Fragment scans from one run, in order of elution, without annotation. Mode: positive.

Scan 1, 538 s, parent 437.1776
432.1338 100
427.1286 6
414.1235 51
409.1174 79
408.1205 11
391.1059 17
371.0804 7
353.0690 5
313.0398 5
311.0241 7
299.0244 8
274.1211 8
273.1150 5
233.0831 10
232.0753 39
231.0685 7
219.0676 38
218.0596 18

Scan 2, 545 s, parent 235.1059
235.1059 100
151.0388 45
111.0534 17

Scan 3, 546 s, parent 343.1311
343.1312 100
333.1847 2
323.1609 2
282.2791 3
273.0798 2
240.2325 5
185.0173 1
182.9873 2
121.9100 1
101.9355 2
97.0549 2
58.9994 2
57.8879 1

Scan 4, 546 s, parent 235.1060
235.1058 100
151.0388 44
111.0533 16

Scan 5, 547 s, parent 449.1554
449.1523 12
444.1497 93
426.1392 100
421.1339 70
408.1258 13
403.1234 15
385.1152 3
383.0960 10
369.0789 3
327.0305 3
313.0168 3

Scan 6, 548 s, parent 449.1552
449.1520 13
444.1494 91
439.1454 3
426.1390 100
421.1336 76
408.1266 13
403.1210 20
383.0954 13
369.0786 2
365.0849 4
335.0279 2
331.0286 4
327.0349 6
317.0135 5
313.0183 5
299.0035 6

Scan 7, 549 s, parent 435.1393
430.1323 31
425.1264 4
412.1237 33
407.1176 100
397.8891 4
389.1066 24
369.0798 10
361.2626 4
164.0396 3
151.9388 4
135.0666 5
133.8527 4
127.9478 4
94.0012 4
64.0630 4
63.0326 4
62.0214 4
58.0276 4

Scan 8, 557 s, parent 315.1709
315.1710 100
186.1649 4
181.0867 2
171.0893 8
170.0857 94
155.1123 4
154.1085 50
153.1024 4
114.9613 4

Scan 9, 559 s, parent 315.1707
315.1706 100
186.1647 3
181.0866 2
171.0890 3
170.0855 68
155.1121 2
154.1084 34
153.1021 3
114.9611 3

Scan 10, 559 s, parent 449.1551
449.1537 14
444.1496 94
426.1390 100
421.1334 92
420.2513 3
413.4054 2
408.1263 13
403.1216 20
383.0969 5
367.1011 3
305.0137 3
271.0784 9
257.0631 14
243.0478 14
226.8413 2
189.1127 4
129.8647 2
123.8940 2

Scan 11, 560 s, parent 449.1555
449.1526 9
444.1493 90
426.1386 96
421.1332 100
408.1262 10
403.1218 20
385.1131 5
383.0966 9
365.0846 3
271.0773 8
257.0630 4
243.0468 9
229.0315 2

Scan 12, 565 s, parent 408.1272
408.1296 5
406.1125 9
403.1226 100
401.1075 18
393.1019 7
385.1098 8
383.0966 100
381.0808 20
379.0870 9
367.0990 9
365.0865 10
363.0701 6
355.0652 4
305.1667 3
303.1620 8
283.1140 7
281.0978 4
209.0253 3

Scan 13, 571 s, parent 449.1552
444.1502 10
426.1393 14
421.1339 100
408.1259 2
403.1230 37
401.1076 3
385.1114 4
383.0971 16
367.0992 4

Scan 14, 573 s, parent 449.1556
444.1502 10
426.1388 14
421.1335 100
408.1280 2
403.1228 37
401.1075 3
385.1105 5
383.0965 15
367.0981 4

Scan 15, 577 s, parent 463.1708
463.1689 9
458.1647 58
453.1588 2
440.1540 57
435.1491 100
422.1420 9
417.1379 22
403.1909 2
399.1237 3
397.1124 14
383.0963 3
379.1015 4
341.0497 2

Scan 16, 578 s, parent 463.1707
463.1668 8
458.1651 57
453.1587 2
440.1543 60
435.1491 100
422.1429 7
417.1384 22
399.1292 2
397.1117 11
379.1026 3

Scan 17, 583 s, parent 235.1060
235.1058 100
151.0387 49
111.0533 16

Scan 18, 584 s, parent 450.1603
422.1329 10
388.1902 100
375.0822 5
370.1788 31
364.7939 4
347.1868 24
333.3109 5
307.9484 5
286.7697 5
238.9811 5
220.0026 31
208.0755 5
201.9929 19
189.9923 9
176.1702 5
119.9512 4
113.9244 5

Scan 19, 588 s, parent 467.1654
467.1716 7
462.1612 100
444.1507 27
439.1458 30
426.1393 5
383.0982 7
364.1944 14
343.0658 7
304.1484 12
276.1169 12
263.1096 24
262.1016 37
260.1067 6
249.0939 20
248.0862 18
218.9944 7
207.0470 7
193.0311 10

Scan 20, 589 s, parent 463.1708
463.1710 8
459.1687 8
458.1655 48
441.1574 10
440.1547 63
436.1525 14
435.1497 100
422.1425 7
418.1424 3
417.1389 23
399.1266 2
397.1125 10
381.1142 2
379.1027 2

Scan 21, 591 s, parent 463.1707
463.1706 5
458.1647 29
440.1538 38
436.1515 3
435.1488 100
422.1415 5
417.1378 27
415.1222 2
397.1119 13
381.1150 3
379.1017 2

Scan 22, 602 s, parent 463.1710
458.1652 6
440.1541 10
435.1490 100
422.1414 2
417.1383 52
415.1233 3
399.1270 10
397.1122 15
381.1151 5

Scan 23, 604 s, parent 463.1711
458.1660 6
440.1542 13
435.1494 100
422.1458 2
419.2305 6
418.2308 3
417.1386 54
415.1222 3
399.1268 11
397.1123 17
381.1158 6
251.0418 2
207.0160 4

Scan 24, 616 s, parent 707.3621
707.3618 100
588.4120 1
587.4110 3

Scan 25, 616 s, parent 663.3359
663.3392 100
543.3852 3
432.6559 1
381.1639 1
338.7397 1
336.6783 1
316.7677 1
295.7549 1
210.0269 1
205.2424 1
157.9836 1
143.9883 1
82.9291 1
71.9022 1
68.0808 1
65.9876 1
65.9038 1
53.9763 1

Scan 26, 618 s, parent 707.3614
707.3526 100
614.1044 1
587.4103 3
565.7211 1
510.7525 1
430.4049 1
399.8120 1
279.1147 1
250.9545 1
250.8495 1
221.8559 1
178.8944 1
177.9606 1
177.1439 1
173.9168 1
112.9877 1
83.0809 1
73.0286 1

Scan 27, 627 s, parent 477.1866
472.1807 36
454.1699 37
449.1649 100
447.2190 7
436.1566 6
431.1537 21
429.1382 2
417.2082 6
413.1412 2
411.1278 10
409.1116 2
395.1312 3
393.1133 2
387.1961 3
327.1776 4
279.0623 6

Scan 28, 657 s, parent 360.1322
360.1312 100
321.1447 3
307.3689 3
297.1053 3
212.9845 3
183.2378 3
132.0083 2
108.1199 2
79.0539 3
71.0541 3

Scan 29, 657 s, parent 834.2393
373.0798 16
361.0269 30
360.0292 23
359.0277 46
357.0674 54
356.0698 43
355.0696 82
301.0587 43
300.0617 42
299.0613 100
285.0093 21
241.0911 22
240.0957 25
239.0947 88
225.0429 37
167.0552 59
149.0446 17
91.0571 38

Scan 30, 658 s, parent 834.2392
361.0252 28
360.0286 19
359.0274 44
357.0672 47
356.0691 33
355.0693 73
301.0584 43
300.0616 35
299.0612 100
285.0077 26
241.0918 20
240.0958 18
239.0945 77
225.0422 27
221.0840 16
167.0552 57
149.0448 16
91.0570 32

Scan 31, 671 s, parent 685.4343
685.4337 100
670.4129 1

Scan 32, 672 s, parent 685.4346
685.4346 100
670.4089 1

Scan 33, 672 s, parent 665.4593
609.3994 6
553.3343 50
552.3302 20
497.2714 100
496.2682 73
495.2650 13
441.2092 16
440.2069 16
439.2028 5

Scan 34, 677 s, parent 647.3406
647.3399 100
528.3943 1
527.3904 4

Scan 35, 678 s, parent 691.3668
691.3655 100
572.4195 1
571.4161 3

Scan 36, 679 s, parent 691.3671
691.3657 100
572.4205 1
571.4169 3

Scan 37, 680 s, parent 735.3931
735.3919 100
616.4438 1
615.4431 2

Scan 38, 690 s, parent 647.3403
647.3406 100
567.3826 1
528.3932 1
527.3890 3
489.3595 2
475.3389 8
461.3213 1
453.3569 2
417.2469 1
405.2235 5
391.2076 1
383.2422 1
359.0445 1
195.0988 2
109.1012 1

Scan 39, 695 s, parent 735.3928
735.3916 100
718.8215 1
670.8966 1
615.4370 3
556.2861 1
552.6782 1
527.8589 1
459.4106 1
365.2008 1
315.2411 1
300.2471 1
215.7971 1
186.8845 1
170.2062 1
130.0168 1
64.9329 1
62.9404 1

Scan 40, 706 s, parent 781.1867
781.1854 100
655.3970 2
535.4552 2
357.2796 2
346.0627 2
332.7718 2
237.2897 2
176.7990 2
173.8800 2
132.1152 2
93.9779 2
71.0103 2
58.9101 2

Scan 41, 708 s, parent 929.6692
929.6711 100
507.0171 2
379.7503 2
332.3417 2
300.2589 2
267.7639 2
228.2032 15
227.2001 39
159.8467 2
159.1600 2
141.1143 3
138.8794 2
132.1638 3
103.0554 2
93.8783 2
80.0872 2
52.0150 2

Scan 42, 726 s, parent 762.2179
363.0245 27
362.0246 24
361.0262 71
360.0275 36
359.0288 25
357.0679 22
303.0552 21
302.0588 35
301.0585 100
300.0616 58
299.0612 78
241.0916 33
239.0944 37
225.0425 21
169.0518 24
167.0550 81
149.0442 24
91.0569 42

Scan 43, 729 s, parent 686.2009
550.2550 12
534.7869 12
521.0927 11
361.0281 56
360.0273 74
359.0272 100
357.0667 16
356.0714 21
355.0707 30
299.0614 26
241.0942 20
239.0951 44
225.0433 37
223.0648 12
167.0541 42
149.0448 16
91.0571 51
53.9031 12

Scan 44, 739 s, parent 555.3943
555.3877 17
315.1767 100
314.1834 55
313.1800 33
264.2011 2
263.1976 6

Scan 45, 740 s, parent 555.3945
543.6813 2
531.0790 2
501.8877 3
344.9811 2
315.1763 100
314.1831 49
313.1801 26
264.1990 3
263.1951 5
223.0502 2
157.8159 2
142.1626 3
132.1073 2
98.1131 2
89.1057 3
83.9011 2
82.9173 2
79.9861 2

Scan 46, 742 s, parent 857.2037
857.2017 100
762.8546 2
525.9764 3
512.2643 2
487.0672 2
421.7162 2
383.7688 2
302.0688 2
294.2055 2
280.7715 2
264.7427 2
240.0892 2
237.8097 2
235.8790 2
220.1728 2
138.1669 2
75.9119 2
65.0698 2

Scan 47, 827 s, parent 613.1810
421.9928 23
376.0771 23
358.0679 95
357.0675 100
356.0699 79
355.0693 37
302.0597 23
301.0584 37
300.0612 46
299.0605 41
287.0088 20
286.0093 20
285.0079 25
241.0917 41
240.0947 45
239.0944 58
167.0551 33
91.0570 67

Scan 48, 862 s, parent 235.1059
235.1058 100
229.9270 3
224.9266 3
211.9285 1
207.0531 1
154.9896 1
151.0388 50
131.9738 5
113.9634 3
111.0533 19

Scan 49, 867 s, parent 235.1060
235.1060 100
229.9268 3
224.9262 2
207.0301 1
154.9897 1
151.0389 44
131.9737 4
113.9635 3
111.0534 17

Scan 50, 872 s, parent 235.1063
235.1059 100
229.9261 3
224.9270 3
154.9896 1
151.0388 50
131.9743 3
113.9632 2
111.0534 18

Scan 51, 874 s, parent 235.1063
235.1059 100
229.9263 3
224.9284 1
211.9301 1
154.9902 1
151.0388 47
131.9740 4
113.9635 2
111.0534 15

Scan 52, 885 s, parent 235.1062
235.1056 100
229.9272 2
224.9261 1
207.0535 1
151.0386 45
131.9738 4
113.9635 2
111.0533 15

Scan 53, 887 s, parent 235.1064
235.1057 100
229.9277 2
224.9275 1
207.0539 1
154.9900 1
151.0387 51
131.9740 3
113.9634 2
111.0533 19

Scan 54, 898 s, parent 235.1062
235.1060 100
229.9279 2
224.9273 1
207.0542 1
151.0389 45
131.9742 3
113.9637 2
111.0534 17

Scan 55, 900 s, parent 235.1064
235.1058 100
229.9257 2
224.9273 1
207.0544 1
151.0388 48
131.9740 3
113.9635 3
111.0533 15

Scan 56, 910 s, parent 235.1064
235.1054 100
180.9199 2
151.0386 45
127.1262 2
116.0261 2
111.0532 15
68.8860 2
65.9492 2
54.9108 2

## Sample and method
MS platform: LTQ Orbitrap Elite
Run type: blank
Project: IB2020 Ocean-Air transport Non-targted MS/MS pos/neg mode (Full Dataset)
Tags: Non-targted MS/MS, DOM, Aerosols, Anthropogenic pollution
